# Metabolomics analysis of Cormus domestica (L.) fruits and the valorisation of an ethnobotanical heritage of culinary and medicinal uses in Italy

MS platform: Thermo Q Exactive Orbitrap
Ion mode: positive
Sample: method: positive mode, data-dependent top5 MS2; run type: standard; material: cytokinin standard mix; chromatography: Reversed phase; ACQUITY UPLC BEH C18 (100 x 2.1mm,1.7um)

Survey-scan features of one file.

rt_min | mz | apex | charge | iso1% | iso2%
8.83 | 207.135 | 9.7e5 | - | - | -
8.83 | 97.101 | 2.1e5 | - | - | -
8.83 | 208.940 | 1.8e5 | - | - | -
8.83 | 168.996 | 1.7e5 | - | - | -
8.84 | 186.221 | 5.0e5 | - | - | -
8.84 | 167.143 | 3.1e5 | - | - | -
8.84 | 200.201 | 3.0e5 | - | - | -
8.84 | 321.167 | 2.5e5 | - | - | -
8.84 | 144.065 | 1.9e5 | - | - | -
8.84 | 81.070 | 1.9e5 | - | - | -
8.86 | 301.285 | 1.5e6 | - | - | -
8.86 | 221.190 | 6.4e5 | - | - | -
8.86 | 203.179 | 4.3e5 | - | - | -
8.87 | 243.135 | 4.6e5 | - | - | -
8.87 | 223.168 | 3.0e5 | - | - | -
8.88 | 228.196 | 1.2e6 | - | - | -
8.88 | 208.167 | 7.7e5 | - | - | -
8.88 | 670.374 | 3.9e5 | - | - | -
8.88 | 183.174 | 1.9e5 | - | - | -
8.88 | 430.914 | 1.9e5 | - | - | -
8.88 | 215.052 | 1.6e5 | - | - | -
8.90 | 241.177 | 1.6e6 | - | - | -
8.90 | 119.085 | 2.2e5 | - | - | -
8.90 | 333.203 | 2.0e5 | - | - | -
8.90 | 152.047 | 1.8e5 | - | - | -
8.90 | 316.884 | 1.7e5 | - | - | -
8.91 | 247.167 | 1.1e6 | - | - | -
8.91 | 367.245 | 7.4e5 | - | - | -
8.91 | 256.263 | 7.2e5 | - | - | -
8.91 | 274.906 | 2.2e5 | - | - | -
8.91 | 313.235 | 2.2e5 | - | - | -
8.91 | 119.980 | 1.9e5 | - | - | -
8.92 | 265.141 | 7.8e5 | - | - | -
8.92 | 160.990 | 1.6e5 | - | - | -
8.94 | 329.208 | 3.9e5 | - | - | -
8.94 | 257.151 | 1.9e5 | - | - | -
8.94 | 149.020 | 1.8e5 | - | - | -
8.95 | 265.177 | 1.3e6 | - | - | -
8.95 | 198.185 | 9.6e5 | - | - | -
8.95 | 257.211 | 6.5e5 | - | - | -
